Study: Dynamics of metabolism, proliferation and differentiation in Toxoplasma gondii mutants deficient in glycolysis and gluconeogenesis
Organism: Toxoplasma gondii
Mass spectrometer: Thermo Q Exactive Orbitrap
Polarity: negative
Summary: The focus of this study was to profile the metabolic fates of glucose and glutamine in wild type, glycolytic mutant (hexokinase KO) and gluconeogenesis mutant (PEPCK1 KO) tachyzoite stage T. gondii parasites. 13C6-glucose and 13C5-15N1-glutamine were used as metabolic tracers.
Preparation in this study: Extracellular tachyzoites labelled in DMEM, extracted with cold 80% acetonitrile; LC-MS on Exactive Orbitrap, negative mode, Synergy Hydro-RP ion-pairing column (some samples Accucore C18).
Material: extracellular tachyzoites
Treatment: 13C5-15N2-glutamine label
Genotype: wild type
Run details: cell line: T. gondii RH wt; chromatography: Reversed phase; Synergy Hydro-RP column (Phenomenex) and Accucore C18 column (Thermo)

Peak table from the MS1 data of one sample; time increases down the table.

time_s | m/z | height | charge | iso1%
115 | 504.189 | 1.3e5 | - | -
115 | 209.027 | 1.3e5 | - | -
115 | 181.071 | 1.2e5 | - | -
115 | 344.820 | 1.1e5 | - | -
115 | 304.833 | 1.1e5 | - | -
115 | 352.774 | 1.1e5 | - | -
115 | 438.967 | 1.0e5 | - | -
115 | 310.017 | 9.4e4 | - | -
115 | 363.892 | 9.0e4 | - | -
115 | 358.054 | 8.9e4 | - | -
115 | 226.005 | 8.7e4 | - | -
115 | 413.968 | 8.1e4 | - | -
115 | 356.846 | 1.4e5 | - | -
115 | 329.980 | 1.4e5 | - | -
115 | 364.878 | 1.3e5 | - | -
115 | 402.011 | 9.7e4 | - | -
115 | 296.860 | 9.6e4 | - | -
115 | 552.038 | 7.6e4 | - | -
115 | 720.062 | 7.5e4 | - | -
115 | 346.817 | 1.3e5 | - | -
115 | 490.981 | 1.1e5 | - | -
116 | 252.830 | 1.4e5 | - | -
116 | 274.878 | 1.0e5 | - | -
116 | 556.135 | 8.0e4 | - | -
116 | 335.059 | 3.3e5 | - | -
116 | 150.946 | 1.3e5 | - | -
116 | 358.044 | 1.0e5 | - | -
116 | 337.055 | 8.8e4 | - | -
116 | 351.950 | 7.9e4 | - | -
116 | 261.992 | 7.8e4 | - | -
116 | 280.016 | 7.7e4 | - | -
116 | 314.862 | 6.6e4 | - | -
116 | 128.958 | 2.0e5 | - | -
116 | 292.818 | 1.9e5 | - | -
116 | 212.877 | 1.5e5 | - | -
116 | 232.026 | 1.2e5 | - | -
116 | 216.937 | 1.2e5 | - | -
116 | 359.037 | 7.5e4 | - | -
116 | 228.064 | 6.7e4 | - | -
117 | 178.897 | 9.2e4 | - | -
117 | 373.025 | 7.4e4 | - | -
117 | 361.065 | 7.9e4 | - | -
117 | 122.035 | 1.8e5 | - | -
117 | 342.167 | 1.5e5 | - | -
117 | 174.828 | 1.1e5 | - | -
117 | 116.071 | 1.1e5 | - | -
117 | 308.792 | 8.6e4 | - | -
117 | 171.102 | 7.0e4 | - | -
118 | 587.030 | 9.9e4 | - | -
118 | 209.027 | 8.5e4 | - | -
118 | 172.940 | 1.1e5 | - | -
118 | 329.060 | 6.1e4 | - | -
118 | 214.874 | 9.6e4 | - | -
118 | 258.932 | 6.6e4 | - | -
118 | 289.022 | 6.6e4 | - | -
118 | 494.079 | 6.5e4 | - | -
119 | 113.988 | 9.0e4 | - | -
119 | 122.893 | 8.6e4 | - | -
119 | 157.086 | 6.1e4 | - | -
119 | 201.802 | 8.6e4 | - | -
119 | 295.984 | 7.1e4 | - | -
119 | 161.842 | 7.8e4 | - | -
119 | 228.099 | 6.3e4 | - | -
120 | 414.999 | 2.3e5 | - | -
120 | 250.833 | 1.6e5 | - | -
120 | 587.031 | 6.4e4 | - | -
120 | 331.080 | 6.2e4 | - | -
120 | 164.947 | 2.4e5 | - | -
120 | 157.862 | 1.3e5 | - | -
120 | 166.832 | 1.3e5 | - | -
120 | 254.917 | 1.2e5 | - | -
120 | 302.836 | 9.7e4 | - | -
120 | 337.975 | 9.4e4 | - | -
120 | 129.031 | 7.8e4 | - | -
120 | 312.876 | 6.3e4 | - | -
120 | 244.877 | 5.6e4 | - | -
120 | 216.909 | 1.9e5 | - | -
120 | 510.048 | 8.6e4 | - | -
120 | 379.023 | 6.3e4 | - | -
120 | 125.872 | 5.9e4 | - | -
120 | 544.857 | 5.4e4 | - | -
120 | 302.847 | 1.0e5 | - | -
120 | 159.859 | 8.4e4 | - | -
120 | 329.060 | 8.0e4 | - | -
120 | 546.943 | 6.3e4 | - | -
120 | 320.099 | 6.2e4 | - | -
120 | 259.922 | 5.8e4 | - | -
121 | 176.900 | 2.8e5 | - | -
121 | 374.907 | 1.1e5 | - | -
121 | 312.865 | 1.0e5 | - | -
121 | 359.037 | 9.4e4 | - | -
121 | 318.061 | 7.7e4 | - | -
121 | 337.055 | 6.5e4 | - | -
121 | 244.888 | 1.6e5 | - | -
121 | 134.942 | 5.8e4 | - | -
121 | 168.042 | 5.8e4 | - | -
121 | 306.919 | 3.1e5 | - | -
121 | 166.923 | 1.6e5 | - | -
121 | 401.146 | 1.4e5 | - | -
121 | 219.045 | 8.3e4 | - | -
121 | 115.039 | 8.0e4 | - | -
121 | 438.967 | 7.4e4 | - | -
121 | 292.807 | 7.1e4 | - | -
121 | 146.960 | 6.4e4 | - | -
121 | 371.073 | 5.8e4 | - | -
121 | 442.018 | 5.5e4 | - | -
122 | 384.936 | 8.2e4 | - | -
122 | 458.183 | 6.8e4 | - | -
122 | 314.862 | 6.3e4 | - | -
122 | 405.877 | 5.9e4 | - | -
122 | 367.975 | 6.5e4 | - | -
122 | 536.914 | 6.2e4 | - | -
122 | 186.929 | 2.1e5 | - | -
122 | 308.916 | 1.1e5 | - | -
122 | 254.926 | 9.3e4 | - | -
122 | 222.915 | 8.2e4 | - | -
122 | 556.972 | 6.5e4 | - | -
122 | 308.792 | 6.4e4 | - | -
122 | 246.885 | 6.3e4 | - | -
122 | 671.049 | 6.0e4 | - | -
122 | 119.946 | 5.5e4 | - | -
122 | 260.873 | 5.1e4 | - | -
123 | 217.865 | 2.0e5 | - | -
123 | 281.036 | 6.8e4 | - | -
123 | 170.901 | 5.7e4 | - | -
123 | 161.849 | 8.5e4 | - | -
123 | 344.820 | 7.4e4 | - | -
123 | 338.012 | 7.4e4 | - | -
123 | 130.983 | 6.0e4 | - | -
123 | 318.061 | 7.2e4 | - | -
123 | 301.985 | 5.7e4 | - | -
123 | 427.026 | 7.0e4 | - | -
123 | 313.066 | 6.3e4 | - | -
124 | 455.182 | 5.8e4 | - | -
124 | 306.013 | 8.6e4 | - | -
124 | 565.160 | 6.7e4 | - | -
124 | 325.019 | 6.2e4 | - | -
124 | 312.885 | 5.8e4 | - | -
124 | 212.020 | 5.8e4 | - | -
124 | 394.854 | 5.6e4 | - | -
124 | 499.013 | 1.2e5 | - | -
124 | 240.022 | 5.7e4 | - | -
124 | 161.993 | 5.4e4 | - | -
124 | 322.045 | 5.2e4 | - | -
124 | 240.928 | 1.4e5 | - | -
124 | 196.022 | 9.2e4 | - | -
124 | 462.118 | 6.3e4 | - | -
124 | 297.981 | 5.0e4 | - | -
125 | 310.017 | 1.0e5 | - | -
125 | 280.016 | 7.9e4 | - | -
125 | 170.870 | 7.1e4 | - | -
125 | 246.885 | 6.4e4 | - | -
125 | 501.010 | 4.9e4 | - | -
125 | 623.118 | 5.2e4 | - | -
125 | 158.081 | 4.7e4 | - | -
125 | 127.075 | 4.5e4 | - | -
125 | 448.996 | 4.4e4 | - | -
125 | 409.031 | 4.3e4 | - | -
126 | 269.076 | 5.0e4 | - | -
126 | 248.054 | 2.4e5 | - | -
126 | 163.839 | 5.6e4 | - | -
126 | 494.941 | 4.6e4 | - | -
126 | 296.860 | 5.4e4 | - | -
126 | 148.993 | 4.4e4 | - | -
126 | 556.135 | 4.0e4 | - | -
126 | 201.802 | 4.9e4 | - | -
126 | 201.033 | 4.8e4 | - | -
126 | 219.845 | 4.6e4 | - | -
127 | 244.877 | 4.4e4 | - | -
127 | 165.055 | 4.3e4 | - | -
127 | 300.902 | 7.2e4 | - | -
127 | 466.081 | 6.4e4 | - | -
127 | 179.055 | 5.9e4 | - | -
127 | 617.126 | 5.7e4 | - | -
127 | 181.965 | 5.4e4 | - | -
127 | 121.028 | 1.2e5 | - | -
127 | 302.856 | 4.4e4 | - | -
127 | 289.022 | 4.3e4 | - | -
127 | 297.981 | 4.2e4 | - | -
127 | 161.011 | 7.7e4 | - | -
127 | 483.981 | 7.3e4 | - | -
127 | 127.014 | 6.8e4 | - | -
127 | 254.906 | 6.6e4 | - | -
127 | 341.014 | 6.4e4 | - | -
127 | 309.922 | 5.5e4 | - | -
127 | 484.901 | 4.9e4 | - | -
127 | 349.119 | 4.1e4 | - | -
128 | 316.948 | 2.0e5 | - | -
128 | 417.007 | 6.4e4 | - | -
128 | 367.975 | 6.3e4 | - | -
128 | 130.050 | 6.2e4 | - | -
128 | 275.042 | 5.0e4 | - | -
128 | 222.868 | 4.9e4 | - | -
128 | 292.807 | 4.8e4 | - | -
128 | 232.102 | 4.7e4 | - | -
128 | 134.893 | 4.6e4 | - | -
128 | 546.943 | 4.2e4 | - | -
128 | 279.057 | 3.9e4 | - | -
128 | 274.878 | 5.6e4 | - | -
128 | 172.867 | 5.4e4 | - | -
128 | 136.931 | 4.8e4 | - | -
128 | 299.051 | 4.5e4 | - | -
128 | 352.113 | 3.8e4 | - | -
128 | 433.022 | 1.2e5 | - | -
128 | 232.915 | 9.9e4 | - | -
128 | 107.024 | 8.3e4 | - | -
128 | 509.042 | 7.4e4 | - | -
128 | 243.062 | 5.7e4 | - | -
128 | 119.016 | 5.1e4 | - | -
128 | 248.960 | 3.4e5 | - | -
128 | 279.096 | 1.1e5 | - | -
128 | 316.042 | 8.8e4 | - | -
128 | 187.133 | 5.8e4 | - | -
128 | 301.985 | 5.4e4 | - | -
128 | 197.902 | 4.8e4 | - | -
128 | 480.141 | 4.3e4 | - | -
129 | 438.967 | 5.8e4 | - | -
129 | 457.028 | 5.7e4 | - | -
129 | 168.042 | 4.5e4 | - | -
129 | 441.054 | 2.0e5 | - | -
129 | 310.931 | 6.9e4 | - | -
129 | 432.865 | 6.1e4 | - | -
129 | 377.099 | 4.8e4 | - | -
129 | 349.104 | 4.7e4 | - | -
129 | 228.099 | 3.9e4 | - | -
129 | 358.044 | 6.3e4 | - | -
129 | 439.073 | 3.9e4 | - | -
130 | 346.006 | 9.8e4 | - | -
130 | 226.966 | 8.6e4 | - | -
130 | 158.081 | 5.7e4 | - | -
130 | 288.048 | 1.6e5 | - | -
130 | 259.047 | 5.0e4 | - | -
130 | 148.993 | 4.6e4 | - | -
130 | 409.031 | 4.4e4 | - | -
130 | 294.954 | 3.9e4 | - | -
130 | 222.906 | 3.6e4 | - | -
130 | 290.874 | 5.0e4 | - | -
130 | 477.186 | 4.2e4 | - | -
131 | 356.035 | 8.0e4 | - | -
131 | 329.061 | 5.7e4 | - | -
131 | 501.010 | 5.2e4 | - | -
131 | 159.978 | 5.0e4 | - | -
131 | 368.890 | 4.0e4 | - | -
131 | 357.142 | 5.9e4 | - | -
131 | 315.973 | 6.0e4 | - | -
131 | 126.880 | 5.8e4 | - | -
131 | 219.845 | 4.7e4 | - | -
131 | 309.111 | 4.4e4 | - | -
132 | 258.003 | 6.4e4 | - | -
132 | 425.009 | 4.1e4 | - | -
132 | 202.970 | 5.3e4 | - | -
132 | 317.099 | 5.1e4 | - | -
132 | 146.996 | 1.4e5 | - | -
132 | 241.092 | 1.0e5 | - | -
132 | 292.926 | 7.4e4 | - | -
132 | 273.109 | 3.8e4 | - | -
132 | 233.060 | 5.5e4 | - | -
132 | 179.841 | 4.2e4 | - | -
133 | 211.002 | 1.6e5 | - | -
133 | 236.950 | 4.4e4 | - | -
133 | 199.097 | 4.2e4 | - | -
133 | 281.874 | 6.0e4 | - | -
133 | 201.802 | 3.7e4 | - | -
133 | 240.982 | 7.8e4 | - | -
133 | 118.022 | 6.9e4 | - | -
133 | 246.885 | 4.5e4 | - | -
133 | 176.974 | 4.3e4 | - | -
133 | 265.055 | 3.8e4 | - | -
134 | 189.020 | 1.4e5 | - | -
134 | 256.955 | 5.0e4 | - | -
134 | 483.982 | 4.8e4 | - | -
134 | 197.902 | 4.5e4 | - | -
134 | 256.077 | 4.5e4 | - | -
134 | 439.073 | 4.3e4 | - | -
134 | 206.988 | 4.1e4 | - | -
134 | 185.006 | 3.8e4 | - | -
134 | 134.894 | 3.7e4 | - | -
134 | 196.959 | 3.7e4 | - | -
134 | 166.050 | 3.4e4 | - | -
134 | 120.028 | 2.2e5 | - | -
134 | 180.988 | 1.2e5 | - | -
134 | 367.050 | 5.9e4 | - | -
134 | 283.871 | 5.4e4 | - | -
134 | 328.059 | 4.9e4 | - | -
134 | 236.012 | 4.6e4 | - | -
134 | 103.021 | 4.0e4 | - | -
134 | 278.071 | 3.5e4 | - | -
134 | 371.073 | 3.4e4 | - | -
134 | 298.871 | 1.9e5 | - | -
134 | 381.114 | 1.4e5 | - | -
134 | 240.991 | 5.6e4 | - | -
134 | 349.091 | 5.0e4 | - | -
134 | 309.098 | 4.6e4 | - | -
134 | 260.929 | 4.3e4 | - | -
134 | 213.124 | 3.7e4 | - | -
134 | 119.025 | 1.4e5 | - | -
134 | 238.089 | 1.3e5 | - | -
134 | 268.961 | 5.9e4 | - | -
134 | 123.036 | 3.8e4 | - | -
134 | 302.101 | 3.7e4 | - | -
135 | 356.846 | 4.0e4 | - | -
135 | 174.977 | 8.3e4 | - | -
135 | 258.932 | 6.9e4 | - | -
135 | 225.061 | 5.8e4 | - | -
135 | 377.100 | 4.9e4 | - | -
135 | 280.827 | 4.7e4 | - | -
135 | 144.066 | 3.7e4 | - | -
135 | 296.082 | 6.0e4 | - | -
135 | 258.110 | 5.3e4 | - | -
135 | 232.026 | 4.2e4 | - | -
135 | 290.873 | 3.6e4 | - | -
135 | 360.142 | 1.1e5 | - | -
135 | 161.011 | 6.2e4 | - | -
135 | 168.948 | 5.6e4 | - | -
135 | 268.102 | 4.6e4 | - | -
135 | 417.007 | 4.6e4 | - | -
135 | 315.139 | 3.7e4 | - | -
135 | 259.047 | 3.4e4 | - | -
136 | 160.975 | 7.1e4 | - | -
136 | 417.163 | 6.0e4 | - | -
136 | 278.990 | 5.3e4 | - | -
136 | 332.147 | 6.5e4 | - | -
136 | 454.166 | 4.5e4 | - | -
136 | 269.076 | 3.9e4 | - | -
136 | 228.099 | 3.7e4 | - | -
136 | 436.970 | 3.5e4 | - | -
136 | 290.929 | 7.2e4 | - | -
136 | 293.055 | 5.8e4 | - | -
136 | 138.920 | 4.8e4 | - | -
136 | 277.946 | 4.5e4 | - | -
137 | 387.153 | 8.5e4 | - | -
137 | 361.065 | 8.2e4 | - | -
137 | 235.072 | 5.4e4 | - | -
137 | 143.014 | 4.7e4 | - | -
137 | 292.818 | 3.8e4 | - | -
137 | 117.055 | 1.1e5 | - | -
137 | 250.833 | 4.4e4 | - | -
137 | 297.070 | 4.3e4 | - | -
137 | 322.045 | 3.6e4 | - | -
137 | 336.118 | 7.6e4 | - | -
137 | 283.069 | 6.0e4 | - | -
137 | 435.037 | 3.8e4 | - | -
137 | 101.023 | 3.8e4 | - | -
138 | 175.959 | 4.0e4 | - | -
138 | 174.107 | 4.0e4 | - | -
138 | 331.134 | 4.0e4 | - | -
138 | 244.985 | 3.6e4 | - | -
138 | 607.079 | 3.9e4 | - | -
138 | 113.023 | 6.7e4 | - | -
139 | 131.070 | 1.6e5 | - | -
139 | 178.948 | 3.7e4 | - | -
139 | 197.022 | 3.6e4 | - | -
139 | 371.157 | 1.7e5 | - | -
139 | 114.989 | 3.5e4 | - | -
139 | 166.050 | 3.5e4 | - | -
139 | 276.018 | 3.9e4 | - | -
139 | 179.841 | 3.4e4 | - | -
139 | 272.125 | 5.3e4 | - | -
139 | 167.065 | 4.2e4 | - | -
139 | 122.906 | 3.6e4 | - | -
139 | 136.909 | 3.5e4 | - | -
140 | 299.043 | 4.0e4 | - | -
140 | 358.126 | 1.1e5 | - | -
140 | 326.866 | 5.5e4 | - | -
140 | 372.161 | 4.1e4 | - | -
140 | 182.896 | 3.8e4 | - | -
140 | 286.091 | 3.6e4 | - | -
141 | 127.075 | 6.8e4 | - | -
141 | 237.194 | 4.7e4 | - | -
141 | 373.015 | 3.4e4 | - | -
141 | 158.978 | 3.4e5 | - | -
141 | 322.045 | 3.9e4 | - | -
141 | 242.943 | 1.7e5 | - | -
141 | 338.113 | 8.4e4 | - | -
141 | 130.983 | 7.7e4 | - | -
141 | 328.059 | 3.5e4 | - | -
141 | 128.877 | 3.4e4 | - | -
141 | 253.086 | 5.0e4 | - | -
141 | 364.163 | 3.9e4 | - | -
141 | 331.134 | 3.8e4 | - | -
141 | 276.833 | 3.7e4 | - | -
141 | 294.953 | 3.6e4 | - | -
142 | 125.023 | 3.6e4 | - | -
142 | 129.031 | 3.5e4 | - | -
142 | 124.039 | 3.9e4 | - | -
142 | 138.859 | 3.8e4 | - | -
142 | 236.012 | 3.6e4 | - | -
142 | 219.077 | 1.3e5 | - | -
142 | 303.139 | 3.9e4 | - | -
143 | 196.943 | 5.1e4 | - | -
143 | 155.873 | 5.0e4 | - | -
143 | 124.890 | 3.5e4 | - | -
143 | 136.862 | 1.9e5 | - | -
143 | 136.050 | 4.9e4 | - | -
143 | 238.089 | 1.1e5 | - | -
143 | 277.010 | 3.6e4 | - | -
143 | 457.028 | 3.4e4 | - | -
144 | 225.897 | 1.3e5 | - | -
144 | 125.872 | 5.8e4 | - | -
144 | 131.001 | 4.4e4 | - | -
